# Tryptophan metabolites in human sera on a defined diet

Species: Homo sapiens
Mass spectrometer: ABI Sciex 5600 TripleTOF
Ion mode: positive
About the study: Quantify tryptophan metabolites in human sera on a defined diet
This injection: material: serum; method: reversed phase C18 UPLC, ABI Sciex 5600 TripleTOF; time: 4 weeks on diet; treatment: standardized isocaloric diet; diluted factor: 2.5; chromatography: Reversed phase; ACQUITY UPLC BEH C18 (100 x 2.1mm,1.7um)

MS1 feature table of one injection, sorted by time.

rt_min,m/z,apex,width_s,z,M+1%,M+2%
11.88,321.202,1.3e2,23,-,-,-
11.92,241.206,2.4e2,18,-,-,-
11.92,141.972,2.1e2,25,-,-,-
11.92,84.050,1.3e2,41,-,-,-
11.96,255.186,5.2e2,23,-,-,-
11.96,277.172,4.0e2,14,-,-,-
11.96,193.142,3.7e2,25,-,-,-
11.96,453.260,1.7e2,28,-,-,-
11.96,128.962,1.7e2,57,-,-,-
11.96,339.180,1.0e2,23,-,-,-
11.96,53.847,8.4e1,69,-,-,-
12.00,165.106,5.6e2,9,-,-,-
12.00,296.292,5.0e2,11,-,-,-
12.00,118.095,4.7e2,9,-,-,-
12.00,240.222,4.5e2,11,-,-,-
12.00,357.260,4.1e2,16,-,-,-
12.00,97.962,2.9e2,16,-,-,-
12.00,123.108,1.6e2,9,-,-,-
12.00,103.964,7.4e1,11,-,-,-
12.04,437.265,5.8e2,9,-,-,-
12.04,300.178,3.5e2,57,-,-,-
12.04,381.232,1.7e2,46,-,-,-
12.04,348.255,1.7e2,11,-,-,-
12.04,210.132,1.6e2,30,-,-,-
12.04,325.236,1.0e2,23,-,-,-
12.04,70.996,8.6e1,60,-,-,-
12.08,121.111,3.1e2,21,-,-,-
12.08,267.187,2.0e2,51,-,-,-
12.08,433.309,1.5e2,30,-,-,-
12.08,237.133,1.4e2,28,-,-,-
12.08,242.310,1.3e2,37,-,-,-
12.08,351.343,1.0e2,23,-,-,-
12.08,200.185,9.4e1,32,-,-,-
12.08,293.169,9.3e1,23,-,-,-
12.08,271.291,6.8e1,18,-,-,-
12.11,441.300,5.1e2,9,-,-,-
12.11,499.308,3.9e2,14,-,-,-
12.11,275.215,3.7e2,14,-,-,-
12.11,341.132,2.9e2,51,-,-,-
12.11,340.285,2.2e2,14,-,-,-
12.11,167.123,2.1e2,30,-,-,-
12.11,367.254,1.9e2,37,-,-,-
12.11,278.242,1.2e2,11,-,-,-
12.15,221.175,5.5e2,21,-,-,-
12.15,423.287,3.9e2,18,-,-,-
12.15,239.188,2.3e2,51,-,-,-
12.15,395.251,1.5e2,64,-,-,-
12.15,221.137,1.4e2,32,-,-,-
12.19,394.340,3.5e2,9,-,-,-
12.19,305.195,3.0e2,18,-,-,-
12.19,332.256,2.9e2,34,-,-,-
12.19,177.071,2.5e2,14,-,-,-
12.19,328.284,2.3e2,32,-,-,-
12.19,455.315,2.1e2,16,-,-,-
12.19,207.120,1.7e2,25,-,-,-
12.19,414.317,1.7e2,18,-,-,-
12.19,149.108,1.5e2,46,-,-,-
12.19,307.185,1.3e2,23,-,-,-
12.19,426.391,1.2e2,14,-,-,-
12.27,447.343,6.5e2,18,-,-,-
12.27,335.275,4.0e2,28,-,-,-
12.27,121.111,3.5e2,14,-,-,-
12.27,261.163,2.8e2,28,-,-,-
12.27,396.288,1.8e2,30,-,-,-
12.27,84.003,1.7e2,172,-,-,-
12.34,371.360,5.4e2,51,-,-,-
12.34,491.376,4.1e2,16,-,-,-
12.34,323.220,3.9e2,28,-,-,-
12.34,425.358,3.1e2,18,-,-,-
12.34,415.282,2.7e2,14,-,-,-
12.34,366.267,2.5e2,16,-,-,-
12.34,442.387,1.9e2,18,-,-,-
12.34,341.233,1.3e2,41,-,-,-
12.34,207.156,8.7e1,34,-,-,-
12.38,293.206,6.5e2,14,-,-,-
12.38,236.189,5.7e2,25,-,-,-
12.38,312.287,4.7e2,25,-,-,-
12.38,362.273,4.6e2,14,-,-,-
12.38,395.214,4.0e2,7,-,-,-
12.38,373.227,3.9e2,7,-,-,-
12.38,100.965,3.8e2,9,-,-,-
12.38,126.972,3.8e2,30,-,-,-
12.38,448.347,3.6e2,21,-,-,-
12.38,349.231,3.1e2,16,-,-,-
12.38,151.126,3.1e2,18,-,-,-
12.38,414.323,3.1e2,9,-,-,-
12.38,95.093,2.9e2,11,-,-,-
12.38,279.259,2.9e2,18,-,-,-
12.38,140.081,2.8e2,14,-,-,-
12.38,179.124,2.7e2,21,-,-,-
12.38,123.109,2.6e2,28,-,-,-
12.38,295.222,2.6e2,23,-,-,-
12.38,139.124,2.4e2,32,-,-,-
12.38,169.138,2.3e2,18,-,-,-
12.38,275.191,2.2e2,28,-,-,-
12.38,263.189,2.2e2,74,-,-,-
12.38,451.343,2.1e2,11,-,-,-
12.38,301.178,2.0e2,32,-,-,-
12.38,213.131,1.8e2,28,-,-,-
12.38,103.964,1.4e2,14,-,-,-
12.38,197.138,1.2e2,30,-,-,-
12.38,133.113,1.2e2,21,-,-,-
12.38,285.165,1.1e2,21,-,-,-
12.42,235.193,5.9e2,11,-,-,-
12.42,171.117,5.6e2,14,-,-,-
12.42,215.148,3.7e2,14,-,-,-
12.42,313.179,3.0e2,39,-,-,-
12.42,275.214,2.6e2,9,-,-,-
12.42,337.236,2.5e2,14,-,-,-
12.42,381.321,2.0e2,21,-,-,-
12.42,277.245,1.8e2,37,-,-,-
12.42,153.105,1.6e2,62,-,-,-
12.46,353.268,3.9e2,14,-,-,-
12.46,237.173,3.7e2,18,-,-,-
12.46,183.121,2.5e2,12,-,-,-
12.46,181.177,2.4e2,14,-,-,-
12.46,207.123,2.1e2,21,-,-,-
12.46,280.192,1.7e2,30,-,-,-
12.46,199.188,1.2e2,30,-,-,-
12.46,135.092,1.0e2,23,-,-,-
12.50,189.182,6.0e2,9,-,-,-
12.50,375.331,5.8e2,7,-,-,-
12.50,483.350,3.2e2,12,-,-,-
12.50,309.238,2.5e2,44,-,-,-
12.50,464.338,2.1e2,18,-,-,-
12.50,393.258,1.8e2,18,-,-,-
12.50,333.205,1.7e2,11,-,-,-
12.50,393.341,1.7e2,18,-,-,-
12.50,165.143,1.5e2,21,-,-,-
12.50,436.383,1.3e2,16,-,-,-
12.50,273.196,1.3e2,51,-,-,-
12.50,119.096,1.0e2,14,-,-,-
12.54,236.225,6.7e2,23,-,-,-
12.54,497.334,5.3e2,16,-,-,-
12.54,267.224,5.0e2,14,-,-,-
12.54,135.128,3.8e2,9,-,-,-
12.54,153.141,3.5e2,18,-,-,-
12.54,200.185,3.3e2,12,-,-,-
12.54,173.095,3.3e2,55,-,-,-
12.54,372.228,3.2e2,7,-,-,-
12.54,183.157,3.1e2,14,-,-,-
12.54,123.126,2.9e2,9,-,-,-
12.54,478.385,2.7e2,14,-,-,-
12.54,251.190,2.4e2,18,-,-,-
12.54,400.314,2.3e2,18,-,-,-
12.54,251.264,2.3e2,32,-,-,-
12.54,293.241,2.3e2,21,-,-,-
12.54,188.072,2.2e2,16,-,-,-
12.54,337.201,2.1e2,18,-,-,-
12.54,137.108,2.1e2,12,-,-,-
12.54,307.189,2.1e2,18,-,-,-
12.54,311.179,1.9e2,28,-,-,-
12.54,147.129,1.9e2,23,-,-,-
12.54,179.161,1.9e2,62,-,-,-
12.54,343.213,1.8e2,11,-,-,-
12.54,187.080,1.5e2,18,-,-,-
12.54,363.256,1.5e2,16,-,-,-
12.54,229.220,1.5e2,34,-,-,-
12.54,351.219,1.2e2,28,-,-,-
12.54,270.307,1.1e2,32,-,-,-
12.57,364.325,2.1e2,16,-,-,-
12.57,481.296,2.1e2,18,-,-,-
12.57,317.322,1.7e2,23,-,-,-
12.57,167.123,1.3e2,34,-,-,-
12.57,336.166,1.0e2,23,-,-,-
12.61,307.223,2.9e2,71,-,-,-
12.61,170.135,1.4e2,32,-,-,-
12.65,469.339,6.1e2,18,-,-,-
12.65,370.300,5.0e2,55,-,-,-
12.65,351.251,2.2e2,30,-,-,-
12.65,319.226,1.7e2,21,-,-,-
12.65,377.783,1.7e2,51,-,-,-
12.65,341.274,1.4e2,18,-,-,-
12.65,344.323,7.8e1,21,-,-,-
12.69,405.346,4.5e2,18,-,-,-
12.69,279.226,4.5e2,18,-,-,-
12.69,269.275,4.4e2,25,-,-,-
12.69,150.141,3.3e2,18,-,-,-
12.73,351.324,6.4e2,46,-,-,-
12.73,269.167,6.3e2,11,-,-,-
12.73,350.271,5.7e2,11,-,-,-
12.73,271.218,4.8e2,11,-,-,-
12.73,491.360,4.8e2,9,-,-,-
12.73,409.389,3.6e2,9,-,-,-
12.73,487.347,2.6e2,9,-,-,-
12.73,193.141,2.5e2,16,-,-,-
12.73,223.155,2.1e2,21,-,-,-
12.73,315.211,1.6e2,39,-,-,-
12.77,262.281,6.3e2,14,-,-,-
12.77,390.308,4.9e2,21,-,-,-
12.77,449.389,4.9e2,14,-,-,-
12.77,381.268,2.9e2,18,-,-,-
12.77,496.396,2.3e2,39,-,-,-
12.80,80.055,4.3e2,55,-,-,-
12.80,108.089,4.1e2,55,-,-,-
12.80,181.141,3.4e2,16,-,-,-
12.84,184.092,6.4e2,37,-,-,-
12.84,439.378,5.4e2,7,-,-,-
12.84,456.406,4.3e2,14,-,-,-
12.84,313.317,3.2e2,11,-,-,-
12.84,409.267,3.0e2,16,-,-,-
12.84,256.290,2.2e2,14,-,-,-
12.84,349.323,2.2e2,18,-,-,-
12.84,398.889,2.1e2,64,-,-,-
12.84,440.317,2.1e2,21,-,-,-
12.84,299.324,2.0e2,30,-,-,-
12.84,332.252,2.0e2,21,-,-,-
12.84,161.147,1.4e2,14,-,-,-
12.84,185.134,1.2e2,46,-,-,-
12.84,436.833,1.2e2,23,-,-,-
12.88,396.286,2.6e2,14,-,-,-
12.88,374.273,1.9e2,32,-,-,-
12.88,327.116,1.0e2,21,-,-,-
12.96,269.205,4.2e2,21,-,-,-
12.96,385.379,3.3e2,60,2,36,-
12.96,454.342,2.3e2,16,-,-,-
12.96,183.156,2.1e2,23,-,-,-
12.96,370.802,2.1e2,60,-,-,-
12.96,351.825,1.9e2,39,-,-,-
12.96,215.149,1.5e2,44,-,-,-
12.96,350.334,1.4e2,53,-,-,-
12.96,121.112,1.3e2,23,-,-,-
13.00,163.127,4.2e2,11,-,-,-
13.00,463.394,4.2e2,11,-,-,-
13.00,423.406,3.1e2,21,-,-,-
13.00,362.312,2.9e2,14,-,-,-
13.00,285.164,2.5e2,9,-,-,-
13.00,460.339,2.4e2,28,-,-,-
13.00,497.400,1.8e2,14,-,-,-
13.00,397.267,1.5e2,23,-,-,-
13.00,355.151,1.4e2,14,-,-,-
13.00,345.188,1.3e2,16,-,-,-
13.00,359.365,1.1e2,37,-,-,-
13.03,229.167,6.2e2,9,-,-,-
13.03,254.275,6.2e2,11,-,-,-
13.03,171.118,5.8e2,9,-,-,-
13.03,203.199,4.9e2,11,-,-,-
13.03,227.187,4.8e2,9,-,-,-
13.03,257.151,3.7e2,7,-,-,-
13.03,429.357,3.4e2,16,-,-,-
13.03,317.319,3.3e2,9,-,-,-
13.03,317.209,2.3e2,28,-,-,-
13.03,177.144,2.2e2,16,-,-,-
13.03,259.196,1.9e2,16,-,-,-
13.03,361.206,1.3e2,28,-,-,-
13.03,242.309,1.0e2,28,-,-,-
13.03,151.127,8.0e1,11,-,-,-
13.07,352.284,4.0e2,41,-,-,-
13.07,367.262,3.9e2,14,-,-,-
13.07,404.320,2.9e2,14,-,-,-
13.07,309.239,2.3e2,51,-,-,-
13.07,372.403,1.9e2,25,-,-,-
13.07,353.276,1.8e2,23,-,-,-
13.07,212.188,9.9e1,14,-,-,-
13.11,290.241,5.1e2,14,-,-,-
13.11,335.259,4.3e2,21,-,-,-
13.11,480.368,4.2e2,14,-,-,-
13.11,227.224,2.6e2,32,-,-,-
13.11,251.226,2.3e2,37,-,-,-
13.11,319.224,2.1e2,14,-,-,-
13.11,337.205,2.0e2,32,-,-,-
13.11,365.272,2.0e2,39,-,-,-
13.11,239.115,1.9e2,32,-,-,-
13.11,436.332,1.9e2,23,-,-,-
13.11,469.848,1.8e2,16,-,-,-
13.11,307.260,1.8e2,14,-,-,-
13.11,255.187,1.5e2,32,-,-,-
13.11,361.278,1.4e2,14,-,-,-
13.11,370.796,1.4e2,14,-,-,-
13.11,247.194,9.1e1,28,-,-,-
13.15,438.352,6.1e2,18,-,-,-
13.15,249.210,5.4e2,9,-,-,-
13.15,423.285,5.2e2,14,-,-,-
13.15,491.359,5.1e2,21,-,-,-
13.15,425.814,3.4e2,18,-,-,-
13.15,371.862,2.5e2,57,-,-,-
13.15,261.177,2.3e2,23,-,-,-
13.15,417.380,2.0e2,14,-,-,-
13.15,307.186,1.7e2,16,-,-,-
13.15,381.355,1.6e2,16,-,-,-
13.15,491.425,1.2e2,16,-,-,-
13.15,239.262,1.0e2,16,-,-,-
13.19,337.274,6.6e2,16,-,-,-
13.19,359.263,5.8e2,12,-,-,-
13.19,403.798,3.9e2,14,-,-,-
13.19,285.236,3.7e2,12,-,-,-
13.19,237.172,3.7e2,18,-,-,-
13.19,356.335,2.8e2,55,-,-,-
13.19,412.826,2.4e2,120,-,-,-
13.19,339.214,1.8e2,28,-,-,-
13.19,267.225,1.7e2,32,-,-,-
13.19,449.302,1.4e2,14,-,-,-
13.19,220.203,1.4e2,11,-,-,-
13.19,149.146,1.4e2,39,-,-,-
13.23,325.236,4.0e2,11,-,-,-
13.23,445.382,3.5e2,21,-,-,-
13.23,395.251,2.6e2,14,-,-,-
13.23,467.363,2.2e2,23,-,-,-
13.23,363.258,2.1e2,37,-,-,-
13.23,341.275,1.9e2,12,-,-,-
13.26,433.380,3.5e2,14,-,-,-
13.26,417.298,3.4e2,14,-,-,-
13.26,441.348,2.9e2,21,-,-,-
13.26,351.255,2.4e2,28,-,-,-
13.26,421.382,2.2e2,28,-,-,-
13.26,481.366,2.2e2,18,-,-,-
13.26,419.292,1.7e2,41,-,-,-
13.26,351.219,1.7e2,37,-,-,-
13.26,210.132,1.5e2,25,-,-,-
13.26,291.229,1.5e2,16,-,-,-
13.26,313.313,1.4e2,18,-,-,-
13.26,336.169,1.2e2,34,-,-,-
13.26,405.383,1.0e2,14,-,-,-
13.30,437.305,5.2e2,21,-,-,-
13.30,278.278,4.4e2,30,-,-,-
13.30,383.344,4.2e2,14,-,-,-
13.30,271.292,3.5e2,34,-,-,-
13.30,469.419,2.5e2,25,-,-,-
13.30,323.256,1.9e2,30,-,-,-
13.34,453.396,4.8e2,9,-,-,-
13.34,255.223,4.7e2,11,-,-,-
13.34,125.107,4.2e2,14,-,-,-
13.34,384.369,3.7e2,62,-,-,-
13.34,272.251,3.2e2,14,-,-,-
13.34,418.296,2.8e2,18,-,-,-
13.34,153.105,2.6e2,18,-,-,-
13.34,254.237,2.3e2,16,-,-,-
13.34,170.135,2.2e2,18,-,-,-
13.34,435.323,1.2e2,46,-,-,-
13.34,123.109,1.2e2,41,-,-,-
13.38,495.893,5.5e2,16,-,-,-
13.38,263.229,5.5e2,14,-,-,-
13.38,448.402,3.1e2,18,-,-,-
13.38,411.818,2.9e2,78,-,-,-
13.38,498.401,2.7e2,23,-,-,-
13.38,414.278,2.5e2,21,-,-,-
13.38,303.228,2.0e2,28,-,-,-
13.38,321.240,1.9e2,25,-,-,-
13.38,377.276,1.8e2,9,-,-,-
13.38,294.239,1.7e2,23,-,-,-
13.42,214.202,6.3e2,18,-,-,-
13.42,465.361,5.9e2,14,-,-,-
13.42,109.110,4.8e2,16,-,-,-
13.42,480.361,3.2e2,9,-,-,-
13.42,241.205,2.6e2,23,-,-,-
13.42,142.136,2.6e2,18,-,-,-
13.42,69.049,2.1e2,175,-,-,-
13.42,377.239,1.6e2,21,-,-,-
13.42,497.360,1.5e2,14,-,-,-
13.42,136.073,1.3e2,23,-,-,-
13.46,310.234,5.3e2,14,-,-,-
13.46,409.802,3.8e2,76,-,-,-
13.46,477.412,3.7e2,32,-,-,-
13.46,483.353,3.3e2,30,-,-,-
13.46,255.259,3.2e2,18,-,-,-
13.46,253.242,3.0e2,16,-,-,-
13.46,489.407,2.5e2,46,-,-,-
13.46,396.318,1.0e2,16,-,-,-
13.49,294.275,6.0e2,23,-,-,-
13.49,251.190,4.9e2,14,-,-,-
13.49,463.392,4.8e2,21,1,35,-
13.49,316.261,4.0e2,14,-,-,-
13.49,399.816,3.7e2,87,2,74,-
13.49,351.259,3.3e2,18,-,-,-
13.49,312.289,2.7e2,44,-,-,-
13.49,447.321,2.5e2,12,-,-,-
13.49,355.283,2.3e2,11,-,-,-
13.49,416.317,2.0e2,18,-,-,-
13.49,365.274,1.7e2,14,-,-,-
13.49,337.204,1.6e2,21,-,-,-
13.49,325.240,1.5e2,23,-,-,-
13.49,291.227,1.4e2,18,-,-,-
13.49,349.279,1.4e2,37,-,-,-
13.49,361.278,1.2e2,18,-,-,-
13.53,273.139,5.8e2,9,-,-,-
13.53,369.216,5.3e2,7,-,-,-
13.53,211.133,2.6e2,14,-,-,-
13.53,491.433,2.6e2,21,-,-,-
13.53,409.302,2.2e2,30,-,-,-
13.53,325.273,1.6e2,34,-,-,-
13.53,279.223,1.6e2,11,-,-,-
13.53,371.205,1.2e2,28,-,-,-
13.57,263.266,6.6e2,21,1,23,-
13.57,55.044,4.5e2,25,-,-,-
13.57,467.430,3.7e2,23,-,-,-
13.57,349.222,2.6e2,30,-,-,-
13.57,317.248,2.4e2,34,-,-,-
13.57,245.252,2.3e2,23,-,-,-
13.57,406.384,2.1e2,18,-,-,-
13.57,395.315,2.1e2,14,-,-,-
13.57,355.149,9.6e1,18,-,-,-
13.57,164.160,8.6e1,21,-,-,-
13.61,433.366,5.6e2,16,-,-,-
13.61,441.348,5.0e2,39,1,43,-
13.61,405.383,4.4e2,48,-,-,-
13.61,489.413,3.8e2,18,-,-,-
13.61,455.425,3.8e2,21,-,-,-
13.61,289.285,3.0e2,9,-,-,-
13.61,407.319,2.4e2,25,-,-,-
13.61,493.444,2.0e2,11,-,-,-
